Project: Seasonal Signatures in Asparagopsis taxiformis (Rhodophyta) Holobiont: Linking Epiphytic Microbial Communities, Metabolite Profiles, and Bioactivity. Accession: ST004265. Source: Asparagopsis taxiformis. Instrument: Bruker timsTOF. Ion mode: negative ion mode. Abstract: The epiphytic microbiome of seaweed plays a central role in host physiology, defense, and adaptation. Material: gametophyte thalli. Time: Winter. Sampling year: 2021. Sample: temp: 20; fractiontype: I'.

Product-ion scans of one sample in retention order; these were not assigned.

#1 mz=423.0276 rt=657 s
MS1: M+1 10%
Peak|Peak m/z|rel. int.
1|116.9283|375
2|365.2839|1000

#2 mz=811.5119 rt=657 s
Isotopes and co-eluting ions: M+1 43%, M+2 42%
Peak|Peak m/z|rel. int.
1|116.9285|181
2|126.9047|484
3|811.5102|1000

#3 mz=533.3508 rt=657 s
Peak|Peak m/z|rel. int.
1|473.3851|1000
2|474.3881|375
3|475.3835|113
4|533.3535|65

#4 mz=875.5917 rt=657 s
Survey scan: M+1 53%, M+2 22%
Peak|Peak m/z|rel. int.
1|126.9042|279
2|875.5917|1000

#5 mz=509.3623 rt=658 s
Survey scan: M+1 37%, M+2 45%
Peak|Peak m/z|rel. int.
1|363.1865|1000
2|364.1862|512

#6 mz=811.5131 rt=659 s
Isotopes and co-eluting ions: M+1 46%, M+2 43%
Peak|Peak m/z|rel. int.
1|126.9071|76
2|161.0998|177
3|811.5140|1000

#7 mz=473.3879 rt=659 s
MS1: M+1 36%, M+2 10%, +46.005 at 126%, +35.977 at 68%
Peak|Peak m/z|rel. int.
1|219.0874|76
2|387.2746|70
3|457.3529|106
4|458.3549|65
5|473.3857|1000

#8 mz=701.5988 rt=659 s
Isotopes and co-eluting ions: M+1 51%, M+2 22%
Peak|Peak m/z|rel. int.
1|312.2933|89
2|529.7964|31
3|641.5726|1000
4|642.5756|429
5|643.5753|90

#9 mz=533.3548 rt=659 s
Peak|Peak m/z|rel. int.
1|473.3856|1000
2|474.3878|375
3|475.3869|130
4|533.3512|116

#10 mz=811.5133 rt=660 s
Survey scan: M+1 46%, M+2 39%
Peak|Peak m/z|rel. int.
1|115.0402|50
2|126.9060|133
3|161.0983|76
4|162.1028|50
5|197.0076|59
6|811.5139|1000

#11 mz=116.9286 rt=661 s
Peak|Peak m/z|rel. int.
1|100.9267|384
2|116.9285|1000

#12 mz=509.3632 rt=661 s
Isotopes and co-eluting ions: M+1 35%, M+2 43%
Peak|Peak m/z|rel. int.
1|364.1838|660
2|433.2594|1000

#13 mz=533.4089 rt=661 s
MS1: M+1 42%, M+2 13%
Peak|Peak m/z|rel. int.
1|473.3857|1000
2|474.3875|320
3|475.3847|54
4|533.4011|33

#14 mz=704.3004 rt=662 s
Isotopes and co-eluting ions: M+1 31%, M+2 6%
Peak|Peak m/z|rel. int.
1|116.9297|76
2|312.2916|500
3|313.2942|75
4|641.5749|165
5|642.5764|1000
6|643.5784|370
7|644.5854|142
8|702.5449|95

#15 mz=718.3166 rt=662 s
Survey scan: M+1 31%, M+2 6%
Peak|Peak m/z|rel. int.
1|312.2909|1000
2|313.2949|227

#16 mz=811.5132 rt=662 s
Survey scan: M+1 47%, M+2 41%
Peak|Peak m/z|rel. int.
1|126.9060|70
2|329.2880|58
3|811.5155|1000

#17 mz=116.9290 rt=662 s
Peak|Peak m/z|rel. int.
1|100.9259|324
2|116.9288|1000

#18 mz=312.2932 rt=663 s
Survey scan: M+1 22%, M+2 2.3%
Peak|Peak m/z|rel. int.
1|152.9681|218
2|221.0690|229
3|312.2914|1000

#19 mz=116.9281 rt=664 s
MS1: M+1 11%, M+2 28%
Peak|Peak m/z|rel. int.
1|100.4472|62
2|100.9263|638
3|116.9288|1000

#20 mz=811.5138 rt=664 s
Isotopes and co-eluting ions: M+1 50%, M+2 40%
Peak|Peak m/z|rel. int.
1|116.9276|100
2|126.9051|316
3|811.5142|1000

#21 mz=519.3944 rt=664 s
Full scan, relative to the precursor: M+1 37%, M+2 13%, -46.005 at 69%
Peak|Peak m/z|rel. int.
1|388.2783|71
2|473.3867|1000
3|474.3851|406
4|475.3870|230

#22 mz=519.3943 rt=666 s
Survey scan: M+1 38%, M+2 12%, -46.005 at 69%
Peak|Peak m/z|rel. int.
1|459.3287|116
2|473.3861|1000
3|474.3874|427
4|475.3852|134

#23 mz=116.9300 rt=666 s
Peak|Peak m/z|rel. int.
1|100.9260|881
2|116.9284|1000

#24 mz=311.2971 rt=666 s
Peak|Peak m/z|rel. int.
1|264.2719|547
2|311.2926|1000

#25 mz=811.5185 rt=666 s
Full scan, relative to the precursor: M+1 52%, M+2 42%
Peak|Peak m/z|rel. int.
1|126.9045|221
2|677.4335|70
3|811.5095|1000

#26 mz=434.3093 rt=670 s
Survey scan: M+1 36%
Peak|Peak m/z|rel. int.
1|337.3159|1000
2|339.3293|595

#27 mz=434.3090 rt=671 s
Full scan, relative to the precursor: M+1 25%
Peak|Peak m/z|rel. int.
1|312.2918|891
2|337.3033|870
3|337.3182|1000

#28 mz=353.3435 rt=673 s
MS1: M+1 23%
Peak|Peak m/z|rel. int.
1|180.0785|145
2|353.3436|1000

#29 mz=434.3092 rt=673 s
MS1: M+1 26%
Peak|Peak m/z|rel. int.
1|337.3098|1000

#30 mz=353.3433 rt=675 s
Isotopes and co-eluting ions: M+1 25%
Peak|Peak m/z|rel. int.
1|307.1912|57
2|353.3427|1000

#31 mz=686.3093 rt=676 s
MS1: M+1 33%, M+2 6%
Peak|Peak m/z|rel. int.
1|134.8953|125
2|353.3425|160
3|641.5719|1000
4|642.5772|233

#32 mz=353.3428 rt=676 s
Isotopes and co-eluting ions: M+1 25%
Peak|Peak m/z|rel. int.
1|353.3424|1000

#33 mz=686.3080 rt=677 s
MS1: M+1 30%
Peak|Peak m/z|rel. int.
1|126.9043|117
2|134.8953|117
3|353.3448|360
4|354.3453|297
5|562.8162|136
6|641.5747|1000
7|642.5759|259

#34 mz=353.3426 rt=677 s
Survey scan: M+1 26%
Peak|Peak m/z|rel. int.
1|306.2045|39
2|353.3436|1000

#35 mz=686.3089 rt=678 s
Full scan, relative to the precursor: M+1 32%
Peak|Peak m/z|rel. int.
1|312.2904|298
2|353.3424|409
3|354.3512|244
4|641.5710|1000
5|642.5746|583

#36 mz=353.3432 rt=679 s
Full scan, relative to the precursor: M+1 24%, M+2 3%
Peak|Peak m/z|rel. int.
1|353.2823|39
2|353.3428|1000

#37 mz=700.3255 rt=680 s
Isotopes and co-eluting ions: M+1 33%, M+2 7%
Peak|Peak m/z|rel. int.
1|312.2900|477
2|313.2958|139
3|456.2701|65
4|476.2724|68
5|496.2819|100
6|641.5737|1000
7|642.5798|189

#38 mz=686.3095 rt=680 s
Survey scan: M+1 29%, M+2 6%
Peak|Peak m/z|rel. int.
1|105.9380|201
2|312.2900|347
3|313.2952|150
4|354.3443|179
5|641.5732|1000
6|642.5816|266

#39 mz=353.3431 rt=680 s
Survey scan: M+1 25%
Peak|Peak m/z|rel. int.
1|353.3423|1000

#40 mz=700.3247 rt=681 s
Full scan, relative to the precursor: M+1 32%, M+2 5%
Peak|Peak m/z|rel. int.
1|312.2939|582
2|313.2926|108
3|456.2707|116
4|476.2573|103
5|477.2849|78
6|496.2825|70
7|516.2843|122
8|560.2751|76
9|641.5739|1000
10|642.5775|236
11|654.6064|211

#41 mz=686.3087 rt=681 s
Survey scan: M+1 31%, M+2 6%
Peak|Peak m/z|rel. int.
1|312.2873|263
2|476.2709|144
3|517.2929|218
4|641.5718|1000
5|642.5748|211

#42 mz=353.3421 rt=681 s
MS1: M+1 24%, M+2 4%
Peak|Peak m/z|rel. int.
1|353.3426|1000

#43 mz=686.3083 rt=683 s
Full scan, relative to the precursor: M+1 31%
Peak|Peak m/z|rel. int.
1|134.8929|563
2|312.2923|939
3|313.2933|394
4|354.3443|358
5|476.2814|255
6|641.5738|1000
7|642.5791|497

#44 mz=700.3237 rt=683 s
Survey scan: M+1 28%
Peak|Peak m/z|rel. int.
1|264.0119|104
2|312.2907|745
3|313.2948|144
4|476.2747|94
5|497.2832|74
6|516.2874|116
7|641.5715|1000
8|642.5538|84
9|642.5746|307

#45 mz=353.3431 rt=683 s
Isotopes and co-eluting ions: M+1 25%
Peak|Peak m/z|rel. int.
1|353.3426|1000

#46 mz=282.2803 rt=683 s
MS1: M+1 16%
Peak|Peak m/z|rel. int.
1|281.2508|1000
2|282.2783|793

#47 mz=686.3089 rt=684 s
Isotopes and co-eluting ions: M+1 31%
Peak|Peak m/z|rel. int.
1|134.8953|192
2|264.9890|237
3|305.0026|242
4|312.2913|475
5|641.5750|1000
6|642.5882|217
7|643.5679|222

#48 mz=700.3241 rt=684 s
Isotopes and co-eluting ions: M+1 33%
Peak|Peak m/z|rel. int.
1|264.9943|190
2|312.2903|804
3|313.2935|392
4|314.2964|158
5|476.2674|135
6|476.2806|205
7|496.2803|193
8|516.2939|135
9|560.2641|114
10|641.5745|1000
11|642.5541|137
12|642.5782|421
13|654.5969|216

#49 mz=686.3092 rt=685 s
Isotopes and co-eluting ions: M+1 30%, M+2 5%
Peak|Peak m/z|rel. int.
1|196.1991|511
2|312.2813|544
3|354.3441|811
4|516.2839|511
5|641.5714|1000
6|642.5780|911

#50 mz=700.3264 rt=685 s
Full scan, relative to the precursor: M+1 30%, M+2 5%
Peak|Peak m/z|rel. int.
1|312.2930|540
2|313.2961|139
3|476.2770|205
4|516.2949|106
5|517.2922|102
6|641.5714|1000
7|642.5775|257

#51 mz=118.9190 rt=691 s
Peak|Peak m/z|rel. int.
1|100.9255|256
2|101.9237|141
3|102.9235|770
4|118.9183|1000
